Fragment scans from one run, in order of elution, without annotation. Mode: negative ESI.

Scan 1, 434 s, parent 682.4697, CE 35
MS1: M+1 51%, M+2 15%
peak	Peak m/z	relative abundance
1	100.9328	87
2	115.9199	40
3	158.9744	100
4	202.7733	7
5	228.7763	8
6	300.9901	8
7	302.0379	7
8	327.3329	8
9	481.9904	9

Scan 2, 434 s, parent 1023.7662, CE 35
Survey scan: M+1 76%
peak	Peak m/z	relative abundance
1	137.9834	41
2	182.1563	54
3	183.1956	52
4	231.0376	64
5	281.2483	100
6	338.6985	69
7	363.9939	68
8	374.7313	69
9	385.0049	57
10	483.3715	73
11	564.9919	78
12	579.8740	73
13	744.4293	69
14	794.7104	76
15	816.5267	67
16	1001.1013	70

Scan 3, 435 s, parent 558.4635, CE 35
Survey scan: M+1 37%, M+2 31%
peak	Peak m/z	relative abundance
1	77.9480	73
2	84.1100	78
3	91.8767	77
4	336.1189	77
5	399.8525	72
6	508.3525	81
7	558.4623	100

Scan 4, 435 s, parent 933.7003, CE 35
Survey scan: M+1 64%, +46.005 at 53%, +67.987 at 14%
peak	Peak m/z	relative abundance
1	99.8566	51
2	125.0417	80
3	137.1065	75
4	191.0168	79
5	205.1446	85
6	205.1567	73
7	250.1102	92
8	407.2937	100
9	773.8201	100

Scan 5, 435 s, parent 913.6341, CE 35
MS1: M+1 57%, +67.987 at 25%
peak	Peak m/z	relative abundance
1	125.0965	11
2	125.8939	11
3	140.0843	8
4	142.0726	9
5	181.1224	24
6	225.1115	14
7	281.2472	62
8	322.7823	11
9	335.4084	12
10	392.6650	12
11	412.4663	12
12	548.1183	12
13	581.4034	23
14	684.1453	13
15	845.6483	91
16	857.2897	12
17	867.5996	32
18	913.6378	100

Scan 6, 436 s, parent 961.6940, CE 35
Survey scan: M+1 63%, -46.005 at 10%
peak	Peak m/z	relative abundance
1	99.0673	26
2	154.8317	33
3	173.1219	31
4	187.8397	33
5	241.8018	34
6	253.2158	79
7	255.1814	39
8	281.2468	100
9	324.7273	47
10	504.9618	42
11	714.4922	44
12	859.1539	39

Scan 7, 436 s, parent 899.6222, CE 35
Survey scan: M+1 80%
peak	Peak m/z	relative abundance
1	151.0900	77
2	170.8138	75
3	237.9720	81
4	270.8625	77
5	392.7318	81
6	534.9477	85
7	593.3218	88
8	636.7007	100

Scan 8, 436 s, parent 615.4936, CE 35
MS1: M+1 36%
peak	Peak m/z	relative abundance
1	109.9133	78
2	195.1395	78
3	390.8564	100
4	523.2531	82

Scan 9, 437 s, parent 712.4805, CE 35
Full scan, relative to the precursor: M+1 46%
peak	Peak m/z	relative abundance
1	88.9728	11
2	95.0000	11
3	100.9337	95
4	115.9208	41
5	158.9758	100
6	250.2264	11
7	503.0159	11
8	632.1513	13

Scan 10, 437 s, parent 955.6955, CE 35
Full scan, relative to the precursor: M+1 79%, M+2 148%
peak	Peak m/z	relative abundance
1	153.1212	32
2	236.2141	31
3	246.8853	29
4	409.4939	39
5	427.7352	37
6	599.0937	48
7	777.5436	65
8	909.6417	100

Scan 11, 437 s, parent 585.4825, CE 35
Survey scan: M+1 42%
peak	Peak m/z	relative abundance
1	110.8532	58
2	139.0062	100
3	281.9171	69
4	329.7344	75
5	341.9069	60

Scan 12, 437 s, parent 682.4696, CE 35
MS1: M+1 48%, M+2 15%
peak	Peak m/z	relative abundance
1	100.9329	74
2	115.9199	38
3	158.9745	100
4	216.1557	3

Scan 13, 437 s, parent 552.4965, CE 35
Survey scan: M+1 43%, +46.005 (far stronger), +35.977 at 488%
peak	Peak m/z	relative abundance
1	225.2215	23
2	248.7264	14
3	450.9451	13
4	538.0465	14
5	552.4979	100

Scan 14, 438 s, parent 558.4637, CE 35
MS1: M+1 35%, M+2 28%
peak	Peak m/z	relative abundance
1	75.5883	18
2	75.5906	18
3	78.4992	16
4	110.7529	15
5	128.2122	17
6	140.1779	16
7	173.4018	100
8	173.4114	84
9	349.6434	17
10	387.3624	19
11	558.4645	35

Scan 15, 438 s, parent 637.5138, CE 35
peak	Peak m/z	relative abundance
1	84.0087	30
2	89.9914	18
3	112.9850	100
4	208.8392	21
5	306.1617	20
6	308.0483	23
7	381.9725	21
8	396.1337	21
9	435.0807	22
10	505.3165	28
11	552.4993	57
12	572.3550	21

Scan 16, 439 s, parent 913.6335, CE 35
peak	Peak m/z	relative abundance
1	103.9023	30
2	106.9219	22
3	107.9625	30
4	110.0765	27
5	176.9464	36
6	182.8835	39
7	219.9747	45
8	226.8367	36
9	241.9293	38
10	281.2470	65
11	348.0199	48
12	350.9237	47
13	427.1710	47
14	435.5101	42
15	467.8676	44
16	612.8016	46
17	615.7834	44
18	845.6429	100
19	867.5988	74
20	913.6428	90

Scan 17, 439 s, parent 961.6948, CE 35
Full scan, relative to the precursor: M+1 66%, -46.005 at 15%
peak	Peak m/z	relative abundance
1	98.9990	28
2	112.9849	34
3	162.9865	39
4	167.8066	35
5	174.9545	52
6	177.1817	35
7	208.9636	45
8	249.0463	48
9	253.2156	96
10	255.2322	64
11	264.1638	44
12	281.2471	100
13	295.2259	51
14	357.0119	44
15	366.3055	47
16	399.9934	42
17	541.9631	55
18	553.3657	47
19	600.1443	58

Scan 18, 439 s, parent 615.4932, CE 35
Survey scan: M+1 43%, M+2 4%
peak	Peak m/z	relative abundance
1	89.4033	10
2	107.4261	12
3	122.4403	10
4	147.9781	10
5	148.7550	9
6	173.4005	27
7	173.4093	100
8	267.5736	10
9	444.5842	11
10	544.0635	11

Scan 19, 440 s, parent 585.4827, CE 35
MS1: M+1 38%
peak	Peak m/z	relative abundance
1	117.9987	39
2	139.0061	100
3	180.0162	48
4	195.7726	58
5	298.6790	48
6	347.1990	49
7	450.6656	45
8	531.5894	51
9	537.4400	46

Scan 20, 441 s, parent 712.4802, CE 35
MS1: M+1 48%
peak	Peak m/z	relative abundance
1	100.9338	100
2	115.9209	42
3	117.9452	14
4	158.9758	83
5	165.0276	14

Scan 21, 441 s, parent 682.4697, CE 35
peak	Peak m/z	relative abundance
1	100.9329	55
2	105.0609	17
3	105.0649	19
4	113.0237	100
5	115.9197	21
6	147.8323	19
7	158.9744	66
8	235.1889	23
9	243.7516	19
10	315.0825	19
11	339.1596	18
12	356.1208	20
13	504.9621	20

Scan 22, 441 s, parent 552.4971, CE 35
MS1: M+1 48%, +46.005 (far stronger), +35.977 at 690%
peak	Peak m/z	relative abundance
1	97.9641	24
2	139.0029	24
3	157.8067	23
4	271.0529	25
5	307.9463	25
6	316.9684	20
7	317.2722	24
8	323.3848	20
9	384.3480	23
10	446.3968	22
11	552.4994	100

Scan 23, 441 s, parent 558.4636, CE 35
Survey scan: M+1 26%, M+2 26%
peak	Peak m/z	relative abundance
1	110.9447	75
2	307.8255	93
3	311.7049	81
4	339.2054	100
5	392.7779	84

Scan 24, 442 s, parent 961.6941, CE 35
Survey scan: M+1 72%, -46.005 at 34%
peak	Peak m/z	relative abundance
1	108.8769	26
2	112.1201	23
3	140.8181	29
4	199.0353	34
5	277.1520	41
6	281.2469	100
7	299.3150	49
8	933.6125	49

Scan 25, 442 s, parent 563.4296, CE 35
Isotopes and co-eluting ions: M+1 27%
peak	Peak m/z	relative abundance
1	90.9145	3
2	91.1267	3
3	164.0833	4
4	175.0959	3
5	192.0783	7
6	195.0655	4
7	197.2397	3
8	249.1484	8
9	529.8052	3
10	563.4296	100

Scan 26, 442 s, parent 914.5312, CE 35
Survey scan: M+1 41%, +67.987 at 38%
peak	Peak m/z	relative abundance
1	110.1069	9
2	112.9849	100
3	120.9453	8
4	121.8633	8
5	134.9466	10
6	323.6997	13
7	344.2950	13
8	389.1382	12
9	487.3432	14
10	488.2563	13
11	690.7883	16
12	846.6530	32
13	868.5974	20

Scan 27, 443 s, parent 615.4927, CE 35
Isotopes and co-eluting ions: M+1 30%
peak	Peak m/z	relative abundance
1	77.0241	84
2	131.8370	92
3	193.1886	82
4	602.3146	100

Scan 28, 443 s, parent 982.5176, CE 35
peak	Peak m/z	relative abundance
1	109.0981	14
2	112.9849	100
3	147.1612	18
4	181.1879	20
5	201.8388	20
6	449.9681	26
7	572.6843	24
8	609.8729	29
9	751.5916	29
10	799.0345	32

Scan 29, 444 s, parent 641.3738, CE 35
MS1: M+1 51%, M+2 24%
peak	Peak m/z	relative abundance
1	104.9529	16
2	205.0025	15
3	209.8870	19
4	332.7923	15
5	415.6622	17
6	463.2735	18
7	464.2751	24
8	465.2740	47
9	507.3189	52
10	597.3692	100
11	616.4330	17
12	625.4726	16

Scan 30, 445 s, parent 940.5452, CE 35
peak	Peak m/z	relative abundance
1	104.0197	26
2	112.9851	100
3	119.9064	29
4	131.9865	32
5	204.0335	39
6	562.1060	44
7	584.4020	47

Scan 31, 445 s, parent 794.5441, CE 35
peak	Peak m/z	relative abundance
1	111.0808	39
2	112.0841	7
3	155.1073	3
4	173.0807	13
5	174.0839	6
6	225.1119	9
7	226.1144	5
8	229.1068	11
9	230.1103	5
10	247.1172	10
11	253.2159	20
12	254.2190	14
13	255.2315	24
14	256.2351	8
15	281.2468	46
16	282.2503	18
17	453.0619	3
18	483.3304	11
19	484.3332	13
20	511.3622	15
21	512.3646	25
22	556.3916	7
23	592.0070	3
24	592.4764	4
25	744.5528	19
26	748.5027	6
27	748.5784	100
28	794.5402	5

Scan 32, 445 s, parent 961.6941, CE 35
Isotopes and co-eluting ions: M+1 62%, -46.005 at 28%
peak	Peak m/z	relative abundance
1	99.0905	22
2	100.9268	22
3	253.2166	69
4	255.2314	55
5	281.2480	100
6	281.8304	39
7	529.8647	50
8	766.3712	48

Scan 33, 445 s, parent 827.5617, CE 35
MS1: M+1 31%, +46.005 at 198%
peak	Peak m/z	relative abundance
1	89.8976	24
2	96.9595	86
3	98.8831	34
4	119.0784	31
5	193.8780	37
6	242.1102	46
7	250.1663	43
8	350.2229	48
9	461.7963	45
10	827.5615	100

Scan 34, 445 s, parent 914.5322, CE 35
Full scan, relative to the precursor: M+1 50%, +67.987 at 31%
peak	Peak m/z	relative abundance
1	94.0138	6
2	112.9849	100
3	140.8441	7
4	180.9716	11
5	187.0786	9
6	212.9815	8
7	225.1119	13
8	271.9474	9
9	281.2477	19
10	282.2512	15
11	294.2517	11
12	368.0969	11
13	410.7236	10
14	606.0522	13
15	648.8063	10
16	846.6489	38
17	861.0195	11

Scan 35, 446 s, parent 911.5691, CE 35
peak	Peak m/z	relative abundance
1	112.9849	100
2	149.1558	10
3	168.0421	15
4	180.9717	15
5	217.1951	11
6	223.2359	14
7	227.9636	11
8	229.9562	14
9	350.9305	13
10	351.1470	14
11	564.6924	14
12	715.5729	86

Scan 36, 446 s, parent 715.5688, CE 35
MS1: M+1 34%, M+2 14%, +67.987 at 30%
peak	Peak m/z	relative abundance
1	100.9976	29
2	107.0961	28
3	168.2026	36
4	238.2390	30
5	249.8298	38
6	378.0362	31
7	448.9948	33
8	483.4200	32
9	531.4351	32
10	588.2092	35
11	592.5505	32
12	715.5792	100

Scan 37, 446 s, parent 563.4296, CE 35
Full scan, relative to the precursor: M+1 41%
peak	Peak m/z	relative abundance
1	100.9417	10
2	205.7946	12
3	220.1232	14
4	248.2747	10
5	371.4344	13
6	375.4261	12
7	524.0946	12
8	563.4299	100

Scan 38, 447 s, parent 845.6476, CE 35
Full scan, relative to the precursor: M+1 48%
peak	Peak m/z	relative abundance
1	112.9850	100
2	159.0561	7
3	160.8539	7
4	165.9098	6
5	181.1224	17
6	182.1259	14
7	193.1477	7
8	207.0552	7
9	218.8894	6
10	225.1118	22
11	226.1144	11
12	243.1222	12
13	244.1255	9
14	255.2313	13
15	281.2473	60
16	282.2505	39
17	290.2077	8
18	333.3149	7
19	473.9504	9
20	531.2972	8
21	541.9799	8
22	543.3710	8
23	570.5786	8
24	582.4078	31
25	583.3624	8
26	583.4106	36
27	614.7742	9
28	783.5771	16

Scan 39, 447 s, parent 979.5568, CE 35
peak	Peak m/z	relative abundance
1	97.8814	17
2	112.9849	100
3	192.9664	24
4	255.2313	36
5	407.9474	30
6	413.2361	31
7	434.4999	33
8	481.8607	28
9	523.2353	37
10	771.6503	29
11	800.9378	37

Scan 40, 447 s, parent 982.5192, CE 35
peak	Peak m/z	relative abundance
1	98.1069	41
2	99.0739	48
3	112.9849	98
4	128.1630	65
5	143.1701	69
6	143.9773	64
7	144.0189	62
8	215.0813	85
9	293.1637	83
10	932.0781	100

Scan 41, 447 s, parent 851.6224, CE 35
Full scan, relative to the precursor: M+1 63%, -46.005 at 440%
peak	Peak m/z	relative abundance
1	138.9799	3
2	143.8139	3
3	146.9970	3
4	168.0427	4
5	283.2630	38
6	303.2315	61
7	327.9601	4
8	471.9630	4
9	487.7831	5
10	488.9093	4
11	508.3394	7
12	662.7367	4
13	794.5673	100
14	806.6458	4

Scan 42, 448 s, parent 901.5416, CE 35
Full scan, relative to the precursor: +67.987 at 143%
peak	Peak m/z	relative abundance
1	102.9562	53
2	172.9915	56
3	329.7235	73
4	501.3069	87
5	563.5038	76
6	715.5740	100

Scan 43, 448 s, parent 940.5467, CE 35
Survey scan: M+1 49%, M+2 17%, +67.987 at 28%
peak	Peak m/z	relative abundance
1	108.9492	7
2	112.9849	100
3	128.0005	7
4	144.9335	8
5	171.0166	9
6	180.9720	19
7	324.1166	9
8	345.0994	10
9	376.1248	10
10	599.9973	11
11	924.8753	14

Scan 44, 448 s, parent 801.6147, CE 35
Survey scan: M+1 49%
peak	Peak m/z	relative abundance
1	102.8509	2
2	104.8938	2
3	168.0420	17
4	280.7664	4
5	281.2474	4
6	404.6775	4
7	666.7284	5
8	741.5891	100
9	801.6159	10

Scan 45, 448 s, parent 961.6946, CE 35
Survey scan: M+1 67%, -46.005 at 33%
peak	Peak m/z	relative abundance
1	99.1168	17
2	103.0026	18
3	122.9971	21
4	150.9045	23
5	176.0187	24
6	181.0974	25
7	255.2320	55
8	274.7662	29
9	281.2294	29
10	281.2473	100
11	356.7337	28
12	724.1953	28
13	816.2117	30
14	936.9256	35

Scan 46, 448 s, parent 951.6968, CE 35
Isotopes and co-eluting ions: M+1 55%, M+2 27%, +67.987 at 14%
peak	Peak m/z	relative abundance
1	115.0757	2
2	121.0889	2
3	143.1649	2
4	255.2307	4
5	281.2464	6
6	289.3398	3
7	539.0490	3
8	781.1753	4
9	846.7442	4
10	951.6923	100

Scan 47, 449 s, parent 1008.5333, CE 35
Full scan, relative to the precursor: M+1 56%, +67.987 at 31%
peak	Peak m/z	relative abundance
1	106.9981	18
2	107.9589	19
3	111.0621	17
4	112.9850	100
5	164.1082	29
6	280.7618	33
7	293.8817	26
8	294.7027	28
9	303.0063	26
10	357.8727	31
11	415.8164	31
12	426.3024	33
13	548.5977	36
14	640.6754	31
15	972.3802	31

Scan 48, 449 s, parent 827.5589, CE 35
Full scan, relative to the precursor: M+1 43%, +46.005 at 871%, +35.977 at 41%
peak	Peak m/z	relative abundance
1	96.9594	100
2	111.0133	12
3	122.9026	12
4	156.9070	13
5	178.0893	17
6	179.9857	18
7	180.0111	14
8	217.8789	17
9	373.2934	18
10	391.0352	23
11	407.4444	20
12	562.1588	21
13	627.2283	20
14	767.6044	85
15	827.5607	47

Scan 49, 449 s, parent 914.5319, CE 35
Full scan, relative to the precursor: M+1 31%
peak	Peak m/z	relative abundance
1	112.9848	65
2	128.1714	30
3	135.0722	31
4	153.8987	33
5	225.1130	35
6	246.8979	35
7	281.2464	50
8	371.4179	36
9	450.9941	42
10	477.5573	39
11	596.1331	38
12	596.1874	43
13	846.6540	100
14	868.6014	55

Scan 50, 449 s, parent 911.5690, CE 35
peak	Peak m/z	relative abundance
1	112.9849	100
2	143.9541	8
3	180.9723	27
4	219.8255	10
5	233.7328	10
6	245.0616	12
7	400.1012	12
8	421.0611	12
9	715.5737	73
10	802.3455	11
11	819.4781	13
12	828.2433	13
13	888.6656	15
14	905.3068	14

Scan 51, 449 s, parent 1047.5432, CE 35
peak	Peak m/z	relative abundance
1	104.8663	44
2	112.9851	66
3	127.0878	56
4	180.9716	72
5	203.1149	78
6	258.7408	77
7	277.0776	85
8	295.2577	92
9	459.9507	100
10	934.7272	95

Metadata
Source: Homo sapiens
Mass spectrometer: Obitrap ID-X Tribrid
Study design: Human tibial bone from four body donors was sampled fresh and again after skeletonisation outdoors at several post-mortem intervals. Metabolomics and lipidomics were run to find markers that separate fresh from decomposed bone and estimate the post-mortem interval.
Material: tibial bone
Clinical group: deceased body donor
Decomposition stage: Fresh
Method: HILIC, negative ESI, metabolomics
Time: 2-10 days (fresh, pre-placement)
Title: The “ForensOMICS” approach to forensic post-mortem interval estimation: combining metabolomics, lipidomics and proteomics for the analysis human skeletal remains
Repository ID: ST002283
